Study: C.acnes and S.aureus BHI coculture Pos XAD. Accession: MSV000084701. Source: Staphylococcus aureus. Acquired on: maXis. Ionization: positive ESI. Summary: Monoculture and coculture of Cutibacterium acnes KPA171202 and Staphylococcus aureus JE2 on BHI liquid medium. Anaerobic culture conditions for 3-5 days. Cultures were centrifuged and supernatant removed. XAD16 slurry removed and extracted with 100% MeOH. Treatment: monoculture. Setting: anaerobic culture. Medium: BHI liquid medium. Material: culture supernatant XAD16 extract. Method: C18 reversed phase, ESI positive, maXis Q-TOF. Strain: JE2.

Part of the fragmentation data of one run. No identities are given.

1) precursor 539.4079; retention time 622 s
282.2796 <100.0%>, 539.4072 <46.1%>, 283.2867 <22.1%>, 281.2940 <19.8%>, 299.3057 <19.5%>, 175.0155 <10.3%>, 357.2069 <5.6%>, 256.2595 <4.8%>, 300.3105 <4.2%>, 371.2228 <4.0%>, 485.3002 <3.4%>, 537.4336 <3.2%>, 254.2437 <3.1%>, 499.2635 <3.0%>, 197.1795 <2.9%>, 449.2125 <2.9%>, 316.1808 <2.7%>, 134.9986 <2.6%>, 233.1243 <2.6%>, 113.0054 <2.6%>, 304.0270 <2.6%>, 184.0771 <2.4%>, 213.2412 <2.3%>, 424.2348 <2.3%>, 447.1600 <2.3%>

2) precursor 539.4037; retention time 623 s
282.2786 <100.0%>, 539.4067 <35.4%>, 283.2798 <26.5%>, 299.3028 <14.1%>, 281.2961 <9.6%>, 300.3127 <5.2%>, 499.2809 <3.0%>, 284.2686 <2.9%>, 175.0133 <2.8%>, 103.0422 <2.2%>, 136.0732 <2.2%>, 357.1961 <2.1%>, 463.3324 <2.1%>, 503.3165 <2.1%>, 251.1421 <2.0%>, 461.2700 <2.0%>, 154.0892 <1.8%>, 165.0202 <1.8%>

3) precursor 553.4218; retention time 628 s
553.4202 <100.0%>, 550.6237 <31.8%>, 551.6281 <19.4%>, 223.0666 <17.3%>, 282.2770 <16.8%>, 225.0429 <16.2%>, 371.2233 <14.4%>, 299.0554 <11.8%>, 355.0638 <10.9%>, 175.0186 <9.8%>, 245.1001 <6.3%>, 311.2908 <5.5%>, 189.0128 <5.5%>, 286.0138 <4.7%>, 213.1986 <4.6%>, 298.2650 <4.5%>, 331.2196 <4.5%>, 378.1376 <4.4%>, 237.1074 <4.3%>, 301.0648 <4.3%>, 207.0275 <4.1%>, 214.0328 <3.9%>, 219.2103 <3.9%>, 299.3103 <3.9%>, 142.9428 <3.9%>, 136.0696 <3.8%>, 281.0518 <3.8%>, 535.5139 <3.8%>

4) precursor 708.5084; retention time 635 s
551.3229 <100.0%>, 357.0623 <87.1%>, 607.3882 <76.9%>, 358.0640 <69.4%>, 287.0077 <68.1%>, 361.0277 <65.7%>, 495.2669 <64.8%>, 552.3307 <62.8%>, 356.0710 <62.6%>, 225.0612 <52.4%>, 355.0709 <51.1%>, 360.0218 <45.9%>, 301.0576 <45.3%>, 608.3947 <39.9%>, 362.0264 <36.1%>, 299.0591 <33.4%>, 300.0634 <32.1%>, 227.0395 <32.0%>, 664.4579 <28.6%>, 226.0470 <28.4%>, 223.0605 <27.9%>, 431.0833 <26.8%>, 302.0656 <26.7%>, 224.0635 <26.6%>, 303.0546 <24.8%>, 285.0080 <24.5%>, 345.0049 <24.4%>, 286.0076 <24.2%>, 663.4580 <24.0%>, 167.0513 <21.9%>, 439.1912 <21.8%>, 359.0288 <21.3%>, 359.0624 <20.8%>, 168.0548 <19.3%>, 305.0221 <19.3%>, 433.0777 <19.2%>

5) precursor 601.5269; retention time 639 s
601.5238 <100.0%>, 599.5340 <10.4%>, 255.2299 <8.8%>, 379.1987 <8.6%>, 537.5624 <7.9%>, 561.3974 <7.6%>, 557.4813 <7.6%>, 302.2442 <6.4%>, 229.0577 <5.7%>, 166.1675 <5.6%>, 379.1620 <5.5%>

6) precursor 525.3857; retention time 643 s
299.1941 <100.0%>, 522.5918 <47.5%>, 523.5974 <35.4%>, 300.1944 <13.9%>, 481.2816 <12.5%>, 271.1644 <10.9%>, 272.1679 <5.5%>, 525.3851 <5.4%>, 197.0709 <4.9%>, 482.2991 <4.8%>, 439.1626 <4.3%>, 289.1128 <4.0%>, 256.2690 <3.9%>, 426.0731 <3.9%>, 270.2451 <3.8%>

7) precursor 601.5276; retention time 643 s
601.5261 <100.0%>, 336.1187 <6.2%>, 557.5093 <5.9%>, 543.3468 <5.8%>, 147.0849 <5.6%>, 255.0756 <5.6%>, 261.0957 <5.6%>, 599.4962 <5.5%>, 223.1202 <5.4%>, 599.1065 <5.4%>, 177.1115 <5.4%>, 297.2864 <5.4%>, 115.0734 <5.3%>, 140.0933 <5.2%>, 496.9921 <5.0%>, 561.4141 <4.9%>

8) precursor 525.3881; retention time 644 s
299.1939 <100.0%>, 523.6005 <36.5%>, 522.5957 <34.7%>, 300.1994 <16.3%>, 271.1613 <8.8%>, 99.0391 <7.0%>, 270.2469 <6.9%>, 299.1465 <4.0%>, 171.0193 <3.9%>, 272.1709 <3.6%>, 481.2923 <3.3%>, 300.1409 <3.2%>, 523.2787 <3.2%>, 282.2713 <3.2%>

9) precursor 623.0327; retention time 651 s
623.0334 <100.0%>, 540.0070 <84.5%>, 558.0192 <36.4%>, 393.9714 <34.4%>, 477.9933 <33.9%>, 475.9960 <24.9%>, 455.9886 <22.4%>, 413.9670 <14.0%>, 541.0148 <11.9%>, 333.9486 <11.1%>, 331.9500 <11.0%>, 289.9483 <10.6%>, 457.9748 <10.6%>, 291.9362 <9.8%>, 415.9722 <9.8%>, 269.9258 <8.7%>, 351.9550 <8.4%>, 353.9583 <8.3%>, 290.9312 <7.7%>, 273.1837 <7.5%>, 325.2971 <7.2%>, 371.9666 <7.0%>, 324.2879 <6.9%>, 282.2802 <6.8%>, 553.4261 <6.7%>, 542.0088 <6.6%>, 559.0160 <6.6%>, 299.2961 <6.1%>, 229.9926 <6.0%>, 395.9564 <5.9%>, 563.3975 <5.6%>, 248.9788 <5.6%>, 411.9849 <5.4%>, 288.9406 <5.3%>, 265.9236 <5.3%>, 311.3085 <5.2%>

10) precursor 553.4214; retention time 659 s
553.4197 <100.0%>, 550.6291 <25.7%>, 551.6362 <22.5%>, 371.2163 <10.0%>, 299.0521 <8.2%>, 273.1678 <7.8%>, 310.3168 <7.0%>, 363.0963 <6.3%>, 189.0219 <5.1%>, 511.3896 <5.0%>, 299.3033 <5.0%>, 133.9805 <4.7%>, 299.1422 <4.5%>, 355.0777 <4.5%>, 357.0667 <4.5%>, 360.2161 <4.4%>, 281.2968 <4.1%>, 282.2747 <4.1%>, 142.9431 <4.0%>

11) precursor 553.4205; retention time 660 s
553.4194 <100.0%>, 550.6261 <33.2%>, 551.6293 <32.5%>, 371.2256 <14.0%>, 273.1784 <11.1%>, 299.0501 <11.0%>, 355.0637 <9.8%>, 225.0390 <8.7%>, 223.0658 <8.3%>, 175.0125 <8.0%>, 283.2572 <7.2%>, 357.0741 <7.2%>, 511.2484 <6.9%>, 511.2151 <6.3%>, 273.1318 <5.6%>, 325.2768 <5.3%>, 342.1351 <5.3%>, 171.0030 <5.1%>, 287.1259 <5.1%>, 285.0091 <4.9%>, 342.2178 <4.9%>, 226.0426 <4.8%>, 123.0529 <4.6%>, 551.1588 <4.6%>, 271.0999 <4.6%>

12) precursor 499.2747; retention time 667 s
499.2747 <100.0%>, 367.1673 <7.6%>, 176.0659 <6.9%>, 366.1663 <6.3%>, 322.0920 <5.5%>, 455.2176 <4.9%>, 334.2457 <4.8%>, 365.1615 <4.2%>, 271.1696 <3.9%>

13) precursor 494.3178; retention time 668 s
309.1041 <100.0%>, 365.1651 <89.8%>, 253.0417 <86.5%>, 366.1694 <21.0%>, 310.1061 <19.2%>, 254.0491 <16.6%>, 421.2295 <15.2%>, 147.1180 <8.3%>, 271.0522 <7.5%>, 383.1737 <4.8%>, 422.2246 <4.2%>, 327.1219 <3.9%>, 384.1887 <2.9%>, 118.0844 <1.9%>, 161.1322 <1.8%>, 336.1519 <1.8%>, 261.1267 <1.8%>, 135.0044 <1.7%>, 170.0529 <1.7%>, 184.9895 <1.7%>, 285.1266 <1.7%>, 299.0909 <1.7%>

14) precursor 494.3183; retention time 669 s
309.1046 <100.0%>, 365.1658 <91.0%>, 253.0424 <82.2%>, 310.1085 <21.0%>, 254.0441 <15.4%>, 366.1700 <14.9%>, 422.2327 <9.5%>, 327.1144 <8.1%>, 383.1700 <8.1%>, 147.1149 <7.9%>, 421.2419 <5.5%>, 271.0503 <5.4%>, 307.1075 <3.9%>, 311.1017 <2.2%>, 331.1709 <2.2%>, 313.0136 <2.1%>, 480.5020 <2.1%>, 328.1187 <2.0%>, 477.2952 <2.0%>, 270.3139 <1.9%>, 322.1766 <1.9%>, 294.0694 <1.9%>, 353.0722 <1.9%>, 237.1441 <1.9%>, 361.2030 <1.9%>, 371.3237 <1.8%>, 327.0672 <1.8%>, 372.1487 <1.8%>, 219.1175 <1.8%>, 254.0135 <1.8%>

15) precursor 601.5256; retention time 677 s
601.5242 <100.0%>, 325.1577 <4.3%>, 346.2142 <3.7%>, 557.5043 <3.7%>, 124.0881 <3.5%>, 232.9504 <2.8%>, 530.2826 <2.7%>, 101.0738 <2.6%>, 598.2007 <2.6%>, 599.4280 <2.6%>, 315.2028 <2.5%>, 305.1948 <2.4%>, 599.5024 <2.4%>

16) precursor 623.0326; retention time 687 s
623.0319 <100.0%>, 540.0057 <80.8%>, 477.9848 <26.6%>, 393.9702 <18.1%>, 558.0103 <17.2%>, 455.9832 <12.0%>, 351.9544 <11.9%>, 541.0188 <11.7%>, 351.0028 <10.1%>, 289.9362 <9.8%>, 299.3016 <9.6%>, 475.9796 <9.6%>, 457.9849 <9.3%>, 395.9799 <9.0%>, 331.9598 <8.4%>, 245.9372 <8.1%>, 165.9701 <7.4%>, 296.2628 <7.0%>, 353.9398 <6.4%>, 621.5086 <6.4%>, 120.0791 <6.2%>, 313.0541 <6.2%>, 324.2969 <6.2%>, 329.1283 <6.0%>, 621.4246 <6.0%>, 297.2581 <5.9%>, 415.9700 <5.8%>, 292.9170 <5.4%>, 358.3755 <5.4%>, 173.1056 <5.3%>, 506.2056 <5.3%>

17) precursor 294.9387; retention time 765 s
249.1573 <100.0%>, 221.1584 <13.7%>, 137.0747 <7.7%>, 248.1512 <7.5%>, 125.0705 <7.3%>, 131.0058 <6.4%>, 238.1299 <6.2%>, 251.0234 <6.2%>, 216.9818 <6.2%>, 250.1569 <6.1%>, 233.1104 <5.9%>, 293.1277 <5.9%>, 233.0327 <5.6%>, 119.9533 <5.3%>, 293.1739 <5.3%>, 177.1702 <5.2%>, 191.0852 <5.2%>, 133.9730 <5.0%>, 161.0199 <4.8%>, 197.0248 <4.7%>, 153.1645 <4.6%>, 252.1383 <4.6%>, 234.1117 <4.6%>, 249.9601 <4.5%>, 154.0811 <4.4%>, 165.0609 <4.4%>, 195.0674 <4.3%>

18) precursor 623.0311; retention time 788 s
623.0318 <100.0%>, 540.0074 <85.8%>, 477.9870 <36.5%>, 558.0170 <34.9%>, 475.9918 <18.9%>, 393.9699 <18.7%>, 455.9901 <15.4%>, 541.0128 <13.1%>, 413.9740 <11.7%>, 415.9711 <10.7%>, 331.9543 <9.2%>, 457.9836 <8.3%>, 289.9414 <8.0%>, 351.9572 <6.3%>, 395.9678 <5.0%>, 353.9548 <4.9%>, 333.9458 <4.5%>, 478.9912 <4.4%>, 168.0014 <4.2%>, 290.9275 <4.0%>, 349.9662 <3.8%>, 559.0243 <3.7%>, 291.9386 <3.6%>

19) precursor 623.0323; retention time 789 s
540.0048 <100.0%>, 623.0322 <96.1%>, 558.0178 <36.8%>, 477.9877 <32.5%>, 475.9919 <20.0%>, 393.9716 <18.3%>, 413.9738 <17.8%>, 455.9877 <17.6%>, 331.9502 <13.2%>, 415.9724 <12.2%>, 541.0027 <10.8%>, 351.9591 <10.3%>, 289.9428 <7.0%>, 353.9565 <6.7%>, 478.9878 <6.4%>, 457.9874 <6.3%>, 373.9652 <5.5%>, 333.9489 <5.0%>, 290.9291 <4.8%>, 269.9377 <4.2%>, 411.9818 <4.2%>, 416.9637 <3.9%>, 559.0175 <3.8%>, 308.9363 <3.8%>, 274.9310 <3.7%>, 495.9976 <3.7%>, 371.9646 <3.7%>, 204.9737 <3.6%>, 311.9487 <3.6%>

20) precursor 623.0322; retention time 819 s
540.0057 <100.0%>, 623.0316 <96.9%>, 477.9877 <39.3%>, 558.0152 <33.6%>, 475.9936 <23.6%>, 393.9709 <23.3%>, 455.9875 <19.1%>, 331.9543 <15.4%>, 413.9770 <14.4%>, 415.9725 <13.7%>, 541.0081 <9.8%>, 289.9438 <9.2%>, 351.9584 <8.2%>, 287.9478 <5.9%>, 373.9627 <5.4%>, 353.9577 <5.3%>, 478.9843 <5.1%>, 457.9857 <5.1%>, 395.9652 <4.9%>, 391.9756 <4.4%>, 333.9496 <4.3%>, 309.9504 <4.1%>, 349.9644 <4.1%>, 352.9492 <4.0%>, 311.9500 <4.0%>, 125.9920 <3.7%>, 269.9353 <3.7%>, 291.9413 <3.6%>, 290.9267 <3.4%>, 559.0108 <3.3%>

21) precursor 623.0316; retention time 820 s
623.0320 <100.0%>, 540.0059 <95.1%>, 477.9898 <36.4%>, 558.0167 <31.2%>, 475.9945 <24.7%>, 393.9684 <20.9%>, 455.9853 <18.1%>, 415.9734 <14.5%>, 413.9767 <13.9%>, 331.9524 <12.6%>, 541.0065 <11.7%>, 351.9603 <9.8%>, 457.9807 <6.6%>, 289.9435 <6.5%>, 287.9481 <6.5%>, 353.9542 <6.1%>, 478.9858 <5.6%>, 395.9686 <5.3%>, 269.9380 <4.8%>, 559.0198 <4.4%>, 373.9627 <4.1%>, 333.9508 <4.1%>, 204.9730 <4.0%>, 290.9287 <3.9%>, 329.9594 <3.7%>, 291.9374 <3.7%>, 349.9623 <3.7%>, 411.9781 <3.5%>
